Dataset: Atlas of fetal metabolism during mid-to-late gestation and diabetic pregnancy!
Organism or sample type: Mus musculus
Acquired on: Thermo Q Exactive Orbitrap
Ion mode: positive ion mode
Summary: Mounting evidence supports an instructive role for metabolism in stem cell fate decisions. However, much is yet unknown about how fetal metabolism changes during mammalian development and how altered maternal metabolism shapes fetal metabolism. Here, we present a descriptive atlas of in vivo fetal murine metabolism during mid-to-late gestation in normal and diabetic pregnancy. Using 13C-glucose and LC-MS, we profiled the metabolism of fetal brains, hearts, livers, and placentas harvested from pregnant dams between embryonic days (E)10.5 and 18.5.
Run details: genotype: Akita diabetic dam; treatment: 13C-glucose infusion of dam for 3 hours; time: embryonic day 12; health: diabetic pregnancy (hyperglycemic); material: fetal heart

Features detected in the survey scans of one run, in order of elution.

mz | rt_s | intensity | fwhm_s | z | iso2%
256.1646 | 570 | 1.1e5 | 602 | - | -
205.1542 | 570 | 6.6e4 | 23 | - | -
427.0936 | 570 | 4.8e4 | 20 | - | -
589.1035 | 570 | 4.7e4 | 20 | - | -
226.0552 | 570 | 4.6e4 | 33 | - | -
312.1744 | 570 | 2.9e4 | 20 | - | -
366.0950 | 570 | 2.8e4 | 17 | - | -
618.0710 | 570 | 2.4e4 | 46 | - | -
298.1589 | 570 | 2.0e4 | 20 | - | -
684.2527 | 570 | 1.7e4 | 16 | - | -
156.1015 | 570 | 1.5e4 | 87 | - | -
218.1380 | 570 | 1.3e4 | 103 | - | -
183.1013 | 570 | 1.1e4 | 216 | - | -
538.0816 | 573 | 5.1e4 | 17 | - | -
318.1761 | 573 | 3.2e4 | 13 | - | -
157.0281 | 573 | 8.8e3 | 23 | - | -
388.1952 | 573 | 7.8e3 | 33 | - | -
364.0638 | 576 | 2.2e5 | 20 | 1 | 8
178.0535 | 576 | 7.1e4 | 20 | - | -
183.0396 | 576 | 4.0e4 | 27 | - | -
386.0455 | 576 | 2.8e4 | 20 | - | -
327.5955 | 576 | 2.7e4 | 13 | - | -
214.9704 | 576 | 2.6e4 | 54 | - | -
199.0318 | 576 | 2.6e4 | 14 | - | -
605.9777 | 576 | 1.6e4 | 24 | - | -
321.0568 | 576 | 1.6e4 | 30 | - | -
426.9898 | 576 | 1.5e4 | 20 | - | -
725.9231 | 576 | 1.4e4 | 30 | - | -
195.0647 | 576 | 1.2e4 | 83 | - | -
330.2011 | 576 | 9.6e3 | 67 | - | -
136.0512 | 576 | 9.6e3 | 14 | - | -
376.3407 | 576 | 9.4e3 | 30 | - | -
370.2323 | 576 | 9.2e3 | 54 | - | -
139.1114 | 576 | 7.9e3 | 37 | - | -
177.0502 | 580 | 1.7e5 | 20 | - | -
212.1050 | 580 | 1.3e5 | 131 | - | -
525.0279 | 580 | 5.8e4 | 27 | - | -
396.1057 | 580 | 4.5e4 | 20 | - | -
179.0569 | 580 | 4.0e4 | 17 | - | -
365.2055 | 580 | 1.9e4 | 332 | - | -
280.1132 | 580 | 1.5e4 | 17 | - | -
298.2731 | 580 | 1.4e4 | 80 | - | -
333.0853 | 580 | 1.4e4 | 73 | - | -
774.0491 | 580 | 1.2e4 | 13 | - | -
504.3218 | 580 | 1.2e4 | 33 | - | -
202.1434 | 580 | 9.7e3 | 40 | - | -
185.1533 | 580 | 8.1e3 | 27 | - | -
284.0827 | 583 | 2.2e5 | 20 | - | -
243.0257 | 583 | 2.2e5 | 20 | 1 | 14
281.0727 | 583 | 1.7e5 | 20 | 1 | 23
570.9971 | 583 | 1.4e5 | 30 | 1 | 15
267.0561 | 583 | 1.3e5 | 20 | - | -
319.1124 | 583 | 1.2e5 | 17 | - | -
264.0462 | 583 | 9.5e4 | 20 | 1 | 20
242.6411 | 583 | 7.7e4 | 24 | 2 | -
521.0650 | 583 | 7.1e4 | 17 | 1 | -
231.0354 | 583 | 6.4e4 | 17 | - | -
249.0457 | 583 | 5.3e4 | 20 | - | -
529.9686 | 583 | 5.2e4 | 20 | 1 | 22
527.0849 | 583 | 4.8e4 | 17 | - | -
228.0253 | 583 | 4.8e4 | 20 | - | -
472.1232 | 583 | 4.5e4 | 20 | - | -
364.0990 | 583 | 4.4e4 | 20 | - | -
246.0358 | 583 | 4.2e4 | 20 | 1 | -
543.0468 | 583 | 4.0e4 | 17 | 1 | -
127.0388 | 583 | 4.0e4 | 17 | - | -
207.0051 | 583 | 3.8e4 | 17 | - | -
524.0750 | 583 | 3.6e4 | 17 | - | -
768.0306 | 583 | 3.5e4 | 17 | 1 | -
523.0715 | 583 | 3.4e4 | 13 | - | -
627.9460 | 583 | 2.8e4 | 31 | - | -
549.0669 | 583 | 2.5e4 | 17 | - | -
98.9844 | 583 | 2.2e4 | 17 | - | -
298.9919 | 583 | 2.2e4 | 24 | - | -
193.1330 | 583 | 2.1e4 | 408 | - | -
431.1412 | 583 | 1.9e4 | 17 | - | -
790.0097 | 583 | 1.8e4 | 20 | - | -
478.1436 | 583 | 1.7e4 | 13 | - | -
546.9969 | 583 | 1.6e4 | 27 | - | -
444.1016 | 583 | 1.3e4 | 13 | - | -
282.2205 | 583 | 1.1e4 | 740 | - | -
250.1278 | 583 | 1.1e4 | 20 | - | -
298.0787 | 583 | 1.0e4 | 14 | - | -
177.0863 | 583 | 1.0e4 | 17 | - | -
164.0913 | 583 | 1.0e4 | 529 | - | -
190.1434 | 583 | 8.9e3 | 40 | - | -
200.2006 | 583 | 7.2e3 | 27 | - | -
375.1133 | 587 | 1.0e5 | 20 | - | -
277.1020 | 587 | 7.9e4 | 17 | - | -
289.0380 | 587 | 7.7e4 | 24 | - | -
744.0802 | 587 | 7.7e4 | 20 | 1 | -
212.0101 | 587 | 7.1e4 | 24 | - | -
286.0279 | 587 | 5.8e4 | 24 | 1 | 23
211.0348 | 587 | 3.3e4 | 20 | - | -
494.1050 | 587 | 3.3e4 | 24 | 1 | -
342.2009 | 587 | 3.1e4 | 93 | - | -
221.1484 | 587 | 2.5e4 | 27 | - | -
372.5435 | 587 | 2.2e4 | 17 | - | -
586.9743 | 587 | 1.5e4 | 31 | - | -
551.9495 | 587 | 1.5e4 | 27 | - | -
167.1062 | 587 | 1.1e4 | 44 | - | -
500.1253 | 587 | 7.9e3 | 20 | - | -
304.1604 | 590 | 2.0e5 | 21 | 1 | -
212.0581 | 590 | 1.0e5 | 20 | - | -
243.0733 | 590 | 8.8e4 | 41 | - | -
212.1759 | 590 | 8.2e4 | 40 | - | -
529.9842 | 590 | 6.9e4 | 34 | - | -
212.0149 | 590 | 6.5e4 | 13 | - | -
131.1177 | 590 | 5.7e4 | 27 | - | -
290.1447 | 590 | 5.4e4 | 20 | - | -
210.0391 | 590 | 4.7e4 | 20 | - | -
212.0666 | 590 | 4.2e4 | 40 | - | -
304.9998 | 590 | 2.7e4 | 24 | - | -
402.9763 | 590 | 2.4e4 | 27 | - | -
351.0673 | 590 | 2.2e4 | 24 | - | -
235.1168 | 590 | 2.0e4 | 137 | - | -
386.2301 | 590 | 1.8e4 | 20 | - | -
270.1802 | 590 | 1.3e4 | 87 | - | -
92.0709 | 590 | 8.7e3 | 443 | - | -
276.1545 | 593 | 1.5e5 | 24 | 1 | -
263.0863 | 593 | 3.0e4 | 17 | - | -
719.0876 | 593 | 1.0e4 | 27 | - | -
128.1068 | 593 | 7.7e3 | 24 | - | -
327.0786 | 597 | 1.4e5 | 17 | 1 | -
290.0972 | 597 | 9.0e4 | 24 | - | -
408.1598 | 597 | 8.4e4 | 17 | 1 | -
218.9836 | 597 | 3.0e4 | 67 | - | -
262.9060 | 597 | 2.6e4 | 14 | - | -
261.1202 | 597 | 2.3e4 | 102 | - | -
222.1960 | 597 | 1.9e4 | 44 | - | -
475.2020 | 597 | 1.8e4 | 21 | - | -
217.9492 | 597 | 1.8e4 | 24 | - | -
265.0553 | 597 | 1.7e4 | 27 | - | -
220.9241 | 597 | 9.2e3 | 14 | - | -
187.0960 | 597 | 8.9e3 | 30 | - | -
142.9478 | 600 | 1.2e5 | 24 | - | -
192.0498 | 600 | 7.1e4 | 17 | - | -
538.1661 | 600 | 3.8e4 | 21 | - | -
164.9296 | 600 | 3.3e4 | 20 | - | -
328.9940 | 600 | 3.0e4 | 17 | - | -
343.0526 | 600 | 2.8e4 | 21 | - | -
243.1366 | 600 | 2.6e4 | 121 | - | -
203.0060 | 600 | 2.6e4 | 73 | - | -
404.0242 | 600 | 2.0e4 | 20 | - | -
354.0346 | 600 | 1.7e4 | 14 | - | -
128.9533 | 600 | 1.4e4 | 14 | - | -
158.9216 | 600 | 1.3e4 | 57 | - | -
260.0097 | 600 | 1.2e4 | 20 | - | -
166.0640 | 600 | 9.9e3 | 20 | - | -
340.0796 | 604 | 7.1e4 | 20 | - | -
316.1609 | 604 | 4.4e4 | 64 | - | -
308.1075 | 604 | 2.4e4 | 24 | - | -
262.1386 | 604 | 2.3e4 | 31 | - | -
395.0853 | 604 | 1.9e4 | 20 | - | -
317.1530 | 604 | 1.5e4 | 57 | - | -
367.1633 | 604 | 1.4e4 | 20 | - | -
366.1493 | 604 | 1.4e4 | 14 | - | -
145.0968 | 604 | 1.1e4 | 174 | - | -
134.0808 | 604 | 9.5e3 | 24 | - | -
291.0812 | 607 | 1.9e5 | 17 | 1 | -
147.1124 | 607 | 1.9e5 | 20 | - | -
250.0501 | 607 | 1.2e5 | 27 | 1 | -
313.0630 | 607 | 8.3e4 | 17 | - | -
212.1147 | 607 | 4.8e4 | 41 | - | -
212.1370 | 607 | 4.6e4 | 37 | - | -
524.1502 | 607 | 2.8e4 | 13 | - | -
394.1443 | 607 | 2.6e4 | 20 | - | -
749.0782 | 607 | 2.5e4 | 20 | - | -
329.0367 | 607 | 2.3e4 | 13 | - | -
143.1176 | 607 | 2.3e4 | 24 | - | -
274.1505 | 607 | 1.3e4 | 20 | - | -
657.2005 | 607 | 9.2e3 | 27 | - | -
158.1647 | 607 | 9.0e3 | 20 | - | -
240.1702 | 607 | 8.4e3 | 54 | - | -
271.2257 | 607 | 8.1e3 | 160 | - | -
306.1803 | 607 | 8.0e3 | 37 | - | -
154.0858 | 607 | 8.0e3 | 89 | - | -
212.0617 | 610 | 1.5e5 | 17 | 1 | -
308.0805 | 610 | 9.7e4 | 17 | 2 | -
213.0936 | 610 | 9.6e4 | 37 | - | -
382.1991 | 610 | 9.1e4 | 27 | 1 | -
146.1648 | 610 | 7.8e4 | 20 | - | -
212.0733 | 610 | 6.8e4 | 30 | - | -
824.2445 | 610 | 5.7e4 | 17 | - | -
651.1088 | 610 | 5.3e4 | 17 | - | -
669.0767 | 610 | 5.1e4 | 17 | 1 | 48
313.1744 | 610 | 5.0e4 | 338 | - | -
238.0370 | 610 | 4.5e4 | 17 | - | -
212.0499 | 610 | 4.4e4 | 13 | - | -
315.1847 | 610 | 3.7e4 | 24 | - | -
70.5705 | 610 | 3.5e4 | 17 | - | -
212.1189 | 610 | 3.4e4 | 34 | - | -
74.0969 | 610 | 3.3e4 | 44 | - | -
246.1328 | 610 | 2.5e4 | 137 | - | -
968.2191 | 610 | 2.4e4 | 13 | - | -
484.1147 | 610 | 2.2e4 | 13 | - | -
439.2096 | 610 | 1.7e4 | 17 | - | -
212.3411 | 610 | 1.7e4 | 37 | - | -
236.1119 | 610 | 1.6e4 | 37 | - | -
461.1864 | 610 | 1.6e4 | 13 | - | -
